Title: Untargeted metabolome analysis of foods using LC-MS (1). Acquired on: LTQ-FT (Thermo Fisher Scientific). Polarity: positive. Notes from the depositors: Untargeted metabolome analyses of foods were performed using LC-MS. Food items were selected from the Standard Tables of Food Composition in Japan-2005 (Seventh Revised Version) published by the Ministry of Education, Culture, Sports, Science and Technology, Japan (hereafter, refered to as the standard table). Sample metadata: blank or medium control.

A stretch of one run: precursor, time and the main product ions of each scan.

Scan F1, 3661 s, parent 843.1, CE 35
279.4 : 0.433; 564.2 : 0.424; 583.5 : 1.000; 796.8 : 0.198; 811.9 : 0.222; 824.8 : 0.182; 829.6 : 0.861

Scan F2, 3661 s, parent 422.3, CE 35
297.0 : 0.355; 299.2 : 0.342; 314.7 : 0.458; 351.7 : 0.702; 373.3 : 0.302; 387.0 : 0.655; 390.4 : 1.000; 391.1 : 0.514; 404.3 : 0.716; 405.3 : 0.391

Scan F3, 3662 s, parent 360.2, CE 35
96.4 : 0.340; 223.1 : 0.464; 227.3 : 0.219; 245.6 : 0.305; 289.2 : 0.739; 310.9 : 0.276; 324.2 : 0.567; 325.0 : 0.268; 342.2 : 1.000; 343.3 : 0.232

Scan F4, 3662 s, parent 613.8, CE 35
299.6 : 1.000; 314.8 : 0.920; 482.0 : 0.834; 567.0 : 0.594

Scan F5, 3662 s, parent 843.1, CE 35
470.6 : 0.331; 472.3 : 0.922; 491.2 : 0.151; 493.8 : 1.000; 588.3 : 0.611; 657.5 : 0.623; 711.5 : 0.252

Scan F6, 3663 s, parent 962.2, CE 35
493.8 : 0.320; 569.6 : 0.135; 877.9 : 0.253; 923.7 : 1.000; 945.0 : 0.629; 945.6 : 0.780

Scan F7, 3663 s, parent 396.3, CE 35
173.1 : 0.173; 181.9 : 0.163; 345.5 : 0.178; 351.0 : 0.171; 354.7 : 0.188; 355.4 : 0.181; 377.6 : 0.186; 378.3 : 1.000; 379.3 : 0.514; 387.3 : 0.538

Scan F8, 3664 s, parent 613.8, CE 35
275.3 : 0.453; 382.2 : 0.520; 431.7 : 0.616; 495.1 : 0.634; 517.3 : 0.564; 568.0 : 0.542; 570.7 : 0.425; 584.3 : 0.427; 594.9 : 1.000; 596.8 : 0.410

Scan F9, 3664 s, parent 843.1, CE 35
354.7 : 0.194; 638.7 : 0.179; 647.2 : 0.112; 728.4 : 0.194; 799.7 : 0.685; 807.0 : 0.243; 809.2 : 0.930; 812.6 : 1.000; 824.6 : 0.333; 825.4 : 0.206

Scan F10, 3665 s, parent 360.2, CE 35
169.1 : 0.196; 193.1 : 0.342; 253.2 : 0.270; 271.2 : 0.312; 289.3 : 0.340; 311.2 : 0.232; 324.5 : 0.455; 325.3 : 0.462; 342.2 : 1.000; 343.2 : 0.754

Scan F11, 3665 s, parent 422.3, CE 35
197.2 : 0.809; 277.3 : 0.655; 351.2 : 0.761; 355.6 : 1.000; 362.2 : 0.986; 377.3 : 0.980; 380.7 : 0.774; 384.0 : 0.771; 387.1 : 0.920; 404.5 : 0.519

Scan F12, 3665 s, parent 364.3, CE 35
115.3 : 0.122; 157.2 : 0.213; 164.9 : 0.204; 268.2 : 0.265; 269.9 : 0.258; 295.2 : 0.146; 323.3 : 0.154; 328.3 : 0.371; 346.3 : 1.000; 347.0 : 0.288

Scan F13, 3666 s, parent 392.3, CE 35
148.9 : 1.000; 150.1 : 0.545; 167.0 : 0.541; 167.9 : 0.184; 261.7 : 0.231; 279.1 : 0.641; 343.0 : 0.292; 357.0 : 0.271; 374.2 : 0.988; 375.1 : 0.465

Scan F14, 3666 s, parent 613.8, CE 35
361.2 : 0.228; 451.2 : 0.392; 496.9 : 0.257; 554.4 : 0.250; 555.4 : 0.309; 577.6 : 0.220; 595.1 : 1.000; 596.3 : 0.370; 597.3 : 0.290; 604.0 : 0.315

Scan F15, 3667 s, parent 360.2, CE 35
126.9 : 0.260; 182.9 : 0.533; 207.6 : 0.414; 219.3 : 0.267; 231.1 : 0.387; 288.6 : 0.383; 289.2 : 0.663; 311.1 : 0.271; 342.1 : 1.000; 343.1 : 0.823

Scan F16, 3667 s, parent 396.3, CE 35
114.9 : 0.642; 180.9 : 0.725; 189.0 : 0.352; 278.2 : 0.271; 296.9 : 0.344; 339.4 : 0.295; 376.1 : 0.811; 378.1 : 1.000; 379.4 : 0.358

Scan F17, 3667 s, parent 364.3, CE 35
152.0 : 0.428; 189.5 : 0.100; 199.2 : 0.153; 271.0 : 0.100; 292.2 : 0.212; 314.9 : 0.209; 328.5 : 0.316; 329.3 : 0.247; 346.3 : 1.000; 347.4 : 0.184

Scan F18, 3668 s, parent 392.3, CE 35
138.8 : 0.626; 145.1 : 0.276; 149.0 : 1.000; 164.8 : 0.729; 181.0 : 0.304; 186.9 : 0.476; 197.1 : 0.455; 209.1 : 0.275; 280.1 : 0.470; 375.2 : 0.896

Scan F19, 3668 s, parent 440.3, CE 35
139.2 : 0.195; 187.0 : 0.210; 237.2 : 0.359; 267.0 : 0.232; 361.8 : 0.193; 387.0 : 0.201; 399.2 : 0.504; 405.3 : 0.216; 422.2 : 1.000; 431.2 : 0.332

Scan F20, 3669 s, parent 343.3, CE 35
285.1 : 0.054; 297.2 : 0.035; 302.1 : 0.036; 307.3 : 0.059; 325.2 : 1.000

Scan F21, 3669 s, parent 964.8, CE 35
530.9 : 0.339; 702.0 : 0.219; 790.2 : 0.089; 864.5 : 0.610; 918.4 : 0.127; 952.6 : 1.000

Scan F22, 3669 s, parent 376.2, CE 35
209.1 : 0.778; 227.2 : 0.592; 239.2 : 0.255; 255.8 : 0.475; 327.2 : 0.443; 332.4 : 0.431; 348.3 : 0.295; 357.3 : 0.400; 358.1 : 0.575; 359.0 : 1.000

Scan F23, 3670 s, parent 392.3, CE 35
149.0 : 1.000; 150.0 : 0.484; 174.9 : 0.249; 219.2 : 0.274; 261.8 : 0.339; 280.9 : 0.235; 351.0 : 0.345; 371.6 : 0.412; 374.1 : 0.264; 375.0 : 0.234

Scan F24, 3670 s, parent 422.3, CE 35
149.0 : 0.246; 156.8 : 0.334; 196.8 : 0.431; 265.1 : 0.682; 267.0 : 0.276; 269.5 : 1.000; 284.7 : 0.585; 288.3 : 0.342; 299.1 : 0.670; 386.0 : 0.541

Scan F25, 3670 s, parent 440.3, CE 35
147.1 : 0.385; 197.2 : 0.519; 255.2 : 0.439; 337.5 : 0.517; 386.8 : 0.749; 398.7 : 0.788; 421.9 : 0.450; 422.6 : 0.855; 423.2 : 0.456; 431.3 : 1.000

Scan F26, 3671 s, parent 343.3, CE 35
301.7 : 0.052; 307.0 : 0.044; 325.2 : 1.000

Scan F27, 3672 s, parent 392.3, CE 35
149.0 : 0.650; 167.0 : 0.284; 169.1 : 0.315; 249.2 : 0.351; 279.3 : 0.449; 280.2 : 0.345; 346.1 : 0.255; 357.2 : 0.591; 374.5 : 1.000; 375.4 : 0.379

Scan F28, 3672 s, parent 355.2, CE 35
161.2 : 0.074; 218.3 : 0.155; 253.3 : 0.088; 257.1 : 0.077; 267.3 : 0.228; 307.2 : 0.099; 313.9 : 0.645; 319.2 : 0.105; 337.3 : 1.000; 340.1 : 0.072

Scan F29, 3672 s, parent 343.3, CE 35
199.2 : 0.038; 325.3 : 1.000; 333.6 : 0.024

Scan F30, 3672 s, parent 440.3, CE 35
142.8 : 0.184; 213.1 : 0.268; 220.2 : 0.241; 251.3 : 0.225; 300.2 : 0.203; 303.5 : 0.419; 323.4 : 0.186; 387.0 : 0.273; 422.4 : 1.000; 423.4 : 0.198

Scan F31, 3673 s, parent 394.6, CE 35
125.1 : 0.288; 137.1 : 0.459; 197.2 : 0.205; 235.3 : 0.306; 295.4 : 0.430; 332.7 : 0.527; 353.2 : 0.369; 358.2 : 0.316; 366.3 : 0.207; 377.4 : 1.000

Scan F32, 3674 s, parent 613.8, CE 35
165.6 : 0.199; 280.7 : 1.000; 523.3 : 0.183; 561.6 : 0.379; 577.4 : 0.111; 583.6 : 0.319; 596.6 : 0.538

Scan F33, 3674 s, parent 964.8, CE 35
262.2 : 0.637; 422.0 : 1.000; 607.2 : 0.228; 613.8 : 0.546; 696.1 : 0.641; 714.1 : 0.375; 928.1 : 0.898; 947.5 : 0.423

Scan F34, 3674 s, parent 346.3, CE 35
181.2 : 0.485; 221.0 : 0.598; 230.1 : 0.246; 241.3 : 0.214; 275.3 : 0.318; 297.1 : 0.392; 311.4 : 0.583; 315.2 : 0.157; 328.1 : 0.925; 328.8 : 1.000

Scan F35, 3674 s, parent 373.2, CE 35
144.9 : 0.052; 243.1 : 0.090; 257.0 : 0.095; 287.2 : 0.056; 306.1 : 0.056; 310.4 : 0.092; 337.2 : 0.183; 354.3 : 0.064; 355.2 : 1.000; 356.5 : 0.066

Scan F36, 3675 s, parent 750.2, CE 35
416.0 : 0.098; 475.0 : 0.090; 574.1 : 0.206; 638.3 : 0.098; 650.9 : 0.185; 695.8 : 1.000; 701.6 : 0.467; 719.3 : 0.193; 730.8 : 0.122

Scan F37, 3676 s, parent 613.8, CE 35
422.3 : 0.436; 511.7 : 0.608; 545.3 : 0.432; 549.3 : 0.472; 563.8 : 0.905; 573.6 : 0.548; 593.5 : 0.687; 595.3 : 0.235; 596.1 : 1.000; 601.5 : 0.646

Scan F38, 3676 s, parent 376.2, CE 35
166.8 : 0.116; 293.2 : 0.117; 299.0 : 0.131; 309.3 : 0.168; 313.3 : 0.554; 327.2 : 0.650; 334.9 : 0.214; 341.2 : 1.000; 358.3 : 0.339; 359.4 : 0.193

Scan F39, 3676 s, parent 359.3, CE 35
109.2 : 0.046; 135.1 : 0.034; 190.9 : 0.023; 251.3 : 0.215; 263.0 : 0.038; 313.3 : 0.084; 323.2 : 0.170; 341.2 : 1.000; 342.2 : 0.071; 350.8 : 0.023

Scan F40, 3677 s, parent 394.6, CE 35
167.0 : 0.186; 209.1 : 0.067; 267.4 : 0.065; 279.2 : 0.071; 320.2 : 0.072; 321.3 : 0.079; 335.3 : 0.415; 359.2 : 0.257; 376.4 : 0.311; 377.4 : 1.000

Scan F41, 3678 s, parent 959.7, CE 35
392.5 : 0.563; 814.0 : 1.000

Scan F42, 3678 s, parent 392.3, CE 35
149.0 : 1.000; 149.9 : 0.354; 167.0 : 0.202; 167.9 : 0.332; 213.1 : 0.236; 260.2 : 0.204; 279.9 : 0.767; 342.9 : 0.194; 372.3 : 0.233; 374.2 : 0.221

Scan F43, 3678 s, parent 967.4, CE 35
803.2 : 0.681; 959.1 : 1.000

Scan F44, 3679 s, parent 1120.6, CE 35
400.5 : 0.334; 746.4 : 1.000; 1102.2 : 0.839

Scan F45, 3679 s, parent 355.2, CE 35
193.1 : 0.035; 261.0 : 0.069; 267.1 : 0.040; 295.4 : 0.043; 313.8 : 0.746; 319.5 : 0.076; 327.2 : 0.057; 331.8 : 0.113; 336.7 : 0.160; 337.3 : 1.000

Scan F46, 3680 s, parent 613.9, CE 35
222.4 : 0.324; 496.5 : 0.660; 555.2 : 0.374; 597.6 : 1.000; 613.6 : 0.790

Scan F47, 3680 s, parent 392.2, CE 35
148.9 : 0.635; 151.2 : 0.437; 157.0 : 0.355; 167.0 : 0.367; 167.9 : 0.414; 280.0 : 0.389; 342.7 : 0.927; 366.4 : 0.337; 374.1 : 1.000; 375.0 : 0.616

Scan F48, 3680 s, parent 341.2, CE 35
149.1 : 0.049; 161.0 : 0.071; 187.2 : 0.156; 201.2 : 0.053; 247.3 : 0.049; 281.0 : 0.065; 283.5 : 0.036; 300.3 : 0.041; 313.3 : 0.046; 323.2 : 1.000

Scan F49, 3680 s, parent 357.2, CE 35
181.2 : 0.035; 194.1 : 0.037; 243.1 : 0.027; 285.2 : 0.067; 293.4 : 0.023; 313.6 : 0.023; 316.1 : 0.073; 321.3 : 0.119; 339.3 : 1.000; 348.5 : 0.047

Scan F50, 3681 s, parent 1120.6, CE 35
687.7 : 0.135; 1042.1 : 1.000

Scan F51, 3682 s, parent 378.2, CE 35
112.9 : 0.166; 144.9 : 0.204; 169.2 : 0.145; 185.1 : 0.146; 289.0 : 0.242; 342.5 : 0.183; 343.1 : 0.306; 360.1 : 0.459; 361.1 : 1.000; 369.0 : 0.275

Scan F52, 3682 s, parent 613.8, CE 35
267.0 : 0.167; 500.4 : 0.385; 578.3 : 0.922; 584.3 : 0.513; 585.8 : 0.354; 588.6 : 0.535; 594.4 : 0.199; 595.9 : 1.000; 596.8 : 0.567; 613.8 : 0.511

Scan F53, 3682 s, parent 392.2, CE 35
149.0 : 1.000; 167.0 : 0.583; 230.9 : 0.578; 233.1 : 0.582; 280.4 : 0.727; 310.1 : 0.432; 341.2 : 0.809; 342.9 : 0.428; 374.5 : 0.892; 375.2 : 0.408

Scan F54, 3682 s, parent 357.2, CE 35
245.0 : 0.043; 297.1 : 0.046; 299.2 : 0.041; 303.1 : 0.047; 315.2 : 0.034; 315.9 : 0.062; 321.3 : 0.062; 329.3 : 0.046; 339.3 : 1.000; 340.4 : 0.051

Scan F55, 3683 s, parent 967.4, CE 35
853.6 : 0.777; 896.7 : 1.000; 948.6 : 0.410

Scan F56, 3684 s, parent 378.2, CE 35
144.9 : 0.339; 151.1 : 0.220; 201.0 : 0.144; 251.1 : 0.160; 289.0 : 0.197; 329.3 : 0.179; 336.5 : 0.179; 343.1 : 0.348; 360.2 : 0.607; 361.2 : 1.000

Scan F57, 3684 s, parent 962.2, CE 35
412.3 : 0.705; 918.6 : 0.882; 926.2 : 0.792; 949.1 : 1.000

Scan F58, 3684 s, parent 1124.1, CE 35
927.3 : 0.203; 1036.5 : 0.111; 1037.7 : 0.121; 1044.4 : 0.090; 1088.8 : 1.000; 1101.5 : 0.136

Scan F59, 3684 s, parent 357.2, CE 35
189.0 : 0.057; 215.2 : 0.024; 223.3 : 0.021; 245.4 : 0.023; 315.9 : 0.039; 321.3 : 0.052; 339.2 : 1.000; 340.2 : 0.026; 348.3 : 0.053

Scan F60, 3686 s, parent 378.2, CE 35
109.1 : 0.651; 145.1 : 1.000; 167.2 : 0.374; 249.4 : 0.412; 289.1 : 0.689; 296.9 : 0.415; 342.9 : 0.559; 360.0 : 0.801; 360.9 : 0.635; 363.2 : 0.365

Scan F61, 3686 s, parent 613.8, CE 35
309.0 : 0.369; 413.4 : 0.613; 464.9 : 0.867; 470.7 : 1.000; 523.1 : 0.398; 567.5 : 0.479; 568.2 : 0.617; 595.1 : 0.626; 596.4 : 0.758; 604.9 : 0.560

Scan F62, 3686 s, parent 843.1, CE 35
258.0 : 1.000; 462.5 : 0.194; 533.7 : 0.209; 549.4 : 0.147; 740.9 : 0.227; 742.2 : 0.209; 805.4 : 0.272; 824.9 : 0.372

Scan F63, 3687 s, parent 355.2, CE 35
202.8 : 0.038; 219.2 : 0.053; 239.3 : 0.043; 311.3 : 0.050; 313.8 : 0.652; 319.3 : 0.098; 327.3 : 0.070; 331.9 : 0.048; 337.3 : 1.000; 338.4 : 0.043

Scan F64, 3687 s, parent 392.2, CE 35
149.0 : 1.000; 150.0 : 0.919; 279.1 : 0.525; 339.3 : 0.250; 343.2 : 0.261; 348.3 : 0.299; 357.0 : 0.423; 373.4 : 0.389; 374.3 : 0.515; 375.2 : 0.423

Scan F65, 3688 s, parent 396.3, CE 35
201.7 : 0.241; 281.1 : 0.230; 293.9 : 0.373; 333.4 : 0.353; 336.2 : 0.476; 353.4 : 0.248; 367.9 : 0.239; 377.8 : 0.340; 378.5 : 1.000; 379.2 : 0.389

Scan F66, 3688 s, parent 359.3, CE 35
204.9 : 0.246; 231.2 : 0.268; 254.5 : 0.182; 255.2 : 0.207; 271.2 : 0.140; 288.9 : 0.134; 307.3 : 0.155; 324.6 : 0.276; 325.3 : 0.160; 342.5 : 1.000

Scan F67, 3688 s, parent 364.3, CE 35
147.1 : 0.166; 237.0 : 0.185; 248.1 : 0.146; 306.1 : 0.151; 315.1 : 0.281; 319.3 : 0.152; 322.9 : 0.165; 329.0 : 0.245; 346.2 : 0.593; 347.2 : 1.000

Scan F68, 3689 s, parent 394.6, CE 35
202.3 : 0.087; 215.0 : 0.092; 251.1 : 0.110; 253.1 : 0.181; 261.7 : 0.246; 302.3 : 0.148; 328.8 : 0.123; 342.7 : 0.119; 375.2 : 0.354; 377.3 : 1.000

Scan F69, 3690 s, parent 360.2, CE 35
209.1 : 0.221; 231.1 : 0.270; 233.3 : 0.249; 271.2 : 0.682; 307.2 : 0.445; 311.1 : 0.434; 323.7 : 0.318; 325.0 : 0.497; 342.2 : 1.000; 343.1 : 0.598

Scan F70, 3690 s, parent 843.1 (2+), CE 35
668.9 : 0.165; 676.0 : 0.377; 753.2 : 0.706; 824.2 : 1.000; 826.1 : 0.316; 833.9 : 0.359; 863.5 : 0.315; 1282.9 : 0.286; 1377.7 : 0.372; 1603.4 : 0.277

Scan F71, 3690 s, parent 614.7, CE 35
384.3 : 0.252; 499.5 : 1.000; 596.3 : 0.972

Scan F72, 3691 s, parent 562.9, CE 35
251.2 : 0.401; 324.5 : 1.000; 328.0 : 0.422; 347.0 : 0.905; 409.3 : 0.455; 410.1 : 0.892; 489.0 : 0.993; 514.4 : 0.677; 539.4 : 0.998; 545.5 : 0.707

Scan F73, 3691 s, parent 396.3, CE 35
141.0 : 0.168; 147.2 : 0.095; 167.1 : 0.140; 183.1 : 0.101; 267.0 : 0.111; 283.1 : 0.094; 354.2 : 0.357; 358.3 : 0.271; 378.2 : 1.000; 387.8 : 0.179

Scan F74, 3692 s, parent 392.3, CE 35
148.9 : 1.000; 150.0 : 0.699; 167.0 : 0.424; 260.9 : 0.504; 279.0 : 0.567; 280.1 : 0.746; 328.9 : 0.185; 343.0 : 0.273; 374.1 : 0.623; 375.0 : 0.500

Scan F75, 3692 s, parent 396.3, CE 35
168.0 : 0.222; 225.1 : 0.200; 253.2 : 0.261; 322.1 : 0.237; 337.5 : 0.257; 350.1 : 0.242; 352.1 : 0.235; 377.6 : 0.211; 378.3 : 1.000; 379.3 : 0.406

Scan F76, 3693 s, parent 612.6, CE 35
354.9 : 0.245; 407.1 : 0.309; 525.0 : 0.468; 525.8 : 0.887; 554.5 : 0.667; 576.8 : 0.617; 603.4 : 1.000

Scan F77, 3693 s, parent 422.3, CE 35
125.2 : 0.630; 259.4 : 0.508; 341.4 : 0.551; 369.0 : 1.000; 390.6 : 0.533; 391.2 : 0.947; 403.9 : 0.440; 404.5 : 0.476; 407.7 : 0.502; 419.6 : 0.607

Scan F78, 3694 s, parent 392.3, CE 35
149.0 : 0.917; 150.1 : 0.620; 166.9 : 0.453; 279.2 : 1.000; 280.1 : 0.503; 297.6 : 0.424; 351.1 : 0.427; 356.9 : 0.781; 374.2 : 0.629; 375.2 : 0.558

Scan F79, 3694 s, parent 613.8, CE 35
369.9 : 0.226; 377.5 : 0.310; 495.1 : 0.280; 499.4 : 0.274; 505.1 : 0.406; 545.2 : 0.252; 595.3 : 1.000; 596.2 : 0.330; 600.0 : 0.600; 605.2 : 0.247

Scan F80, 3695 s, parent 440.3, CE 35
229.2 : 0.314; 288.7 : 0.448; 323.1 : 0.768; 353.5 : 1.000; 356.6 : 0.811; 378.3 : 0.412; 405.2 : 0.313; 416.3 : 0.577; 421.9 : 0.462; 424.4 : 0.419

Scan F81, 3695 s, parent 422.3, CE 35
177.2 : 0.295; 181.3 : 0.476; 275.4 : 0.378; 311.4 : 0.594; 369.4 : 0.343; 387.2 : 0.887; 391.3 : 1.000; 399.7 : 0.629; 403.1 : 0.565; 405.3 : 0.502

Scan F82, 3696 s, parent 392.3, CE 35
149.1 : 0.346; 158.9 : 0.463; 166.9 : 0.847; 207.0 : 0.429; 227.2 : 1.000; 261.3 : 0.433; 279.0 : 0.688; 342.9 : 0.417; 371.4 : 0.869; 375.0 : 0.366

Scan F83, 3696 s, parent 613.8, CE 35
360.4 : 0.482; 365.4 : 0.902; 382.3 : 0.203; 461.2 : 0.249; 464.8 : 1.000; 506.8 : 0.237; 541.1 : 0.199; 576.9 : 0.162; 596.5 : 0.236; 613.5 : 0.147

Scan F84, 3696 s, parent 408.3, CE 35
154.4 : 0.163; 184.9 : 0.164; 287.1 : 0.211; 300.7 : 0.130; 320.1 : 0.198; 322.4 : 0.145; 341.2 : 0.134; 367.5 : 0.135; 390.5 : 0.827; 391.4 : 1.000

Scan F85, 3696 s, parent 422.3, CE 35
279.1 : 0.224; 328.9 : 0.250; 334.3 : 0.209; 335.3 : 0.446; 337.4 : 0.182; 355.3 : 0.219; 380.8 : 0.419; 386.9 : 0.224; 404.1 : 1.000; 405.5 : 0.268

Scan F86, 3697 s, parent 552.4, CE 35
295.4 : 0.341; 406.6 : 0.247; 411.4 : 0.423; 464.2 : 0.228; 469.0 : 0.260; 495.0 : 0.576; 507.0 : 0.750; 531.0 : 1.000; 534.1 : 0.494; 535.3 : 0.835

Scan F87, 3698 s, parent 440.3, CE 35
316.1 : 1.000; 381.1 : 0.287

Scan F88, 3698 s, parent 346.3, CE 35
225.2 : 0.346; 251.4 : 0.484; 268.0 : 0.522; 275.4 : 0.454; 281.9 : 0.348; 293.5 : 0.373; 297.0 : 0.474; 310.9 : 0.554; 328.1 : 0.463; 329.0 : 1.000

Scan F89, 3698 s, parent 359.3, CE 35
210.3 : 0.068; 225.2 : 0.065; 235.1 : 0.200; 239.1 : 0.102; 251.3 : 0.072; 303.4 : 0.121; 315.5 : 0.171; 321.1 : 0.078; 323.6 : 0.136; 341.2 : 1.000

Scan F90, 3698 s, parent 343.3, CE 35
154.9 : 0.036; 255.2 : 0.103; 294.0 : 0.027; 297.1 : 0.073; 307.7 : 0.033; 324.5 : 0.102; 325.2 : 1.000; 325.9 : 0.041

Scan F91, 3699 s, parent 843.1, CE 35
547.5 : 0.098; 618.3 : 0.451; 668.1 : 0.738; 682.8 : 0.811; 720.4 : 0.161; 763.1 : 0.367; 802.0 : 0.199; 824.7 : 1.000

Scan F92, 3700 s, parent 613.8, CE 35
358.2 : 0.329; 395.2 : 0.407; 397.3 : 0.305; 399.4 : 1.000; 507.3 : 0.317; 531.3 : 0.472; 568.4 : 0.550; 578.4 : 0.368; 595.2 : 0.515; 611.8 : 0.317

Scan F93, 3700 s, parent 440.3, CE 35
128.9 : 0.267; 264.0 : 0.283; 299.2 : 0.232; 339.3 : 0.605; 369.2 : 0.558; 385.9 : 0.394; 396.9 : 0.274; 421.6 : 0.321; 422.4 : 0.300; 431.5 : 1.000

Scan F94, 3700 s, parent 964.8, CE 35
701.7 : 0.292; 819.9 : 0.189; 864.4 : 0.372; 906.8 : 0.163; 924.5 : 1.000

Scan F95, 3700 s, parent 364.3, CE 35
165.0 : 0.248; 169.0 : 0.328; 229.2 : 0.252; 275.3 : 0.288; 276.1 : 0.399; 297.0 : 0.271; 318.1 : 0.267; 328.7 : 1.000; 345.8 : 0.381; 346.4 : 0.737

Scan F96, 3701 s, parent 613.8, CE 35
409.2 : 0.148; 467.4 : 0.124; 509.7 : 0.091; 523.3 : 0.148; 544.2 : 0.510; 560.4 : 1.000; 568.4 : 0.273; 573.8 : 0.642; 595.8 : 0.232

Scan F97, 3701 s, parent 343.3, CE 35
253.4 : 0.027; 289.0 : 0.036; 293.2 : 0.037; 297.7 : 0.029; 301.0 : 0.032; 301.8 : 0.051; 307.3 : 0.074; 320.0 : 0.036; 325.2 : 1.000; 325.9 : 0.041

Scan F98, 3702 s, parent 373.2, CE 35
239.2 : 0.101; 277.6 : 0.106; 279.4 : 0.117; 311.1 : 0.094; 313.2 : 0.146; 324.1 : 0.103; 337.4 : 0.247; 354.7 : 0.295; 355.4 : 1.000; 356.3 : 0.155

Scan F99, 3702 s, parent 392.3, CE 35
139.1 : 0.568; 143.0 : 0.287; 147.2 : 0.370; 149.1 : 0.917; 150.1 : 0.402; 261.2 : 0.425; 279.9 : 0.921; 343.2 : 1.000; 356.8 : 0.290; 375.4 : 0.526

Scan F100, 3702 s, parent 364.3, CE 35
187.0 : 0.344; 213.0 : 0.230; 225.2 : 0.223; 236.9 : 0.335; 255.3 : 0.329; 297.0 : 0.323; 301.4 : 0.228; 329.2 : 1.000; 346.2 : 0.685; 347.1 : 0.721
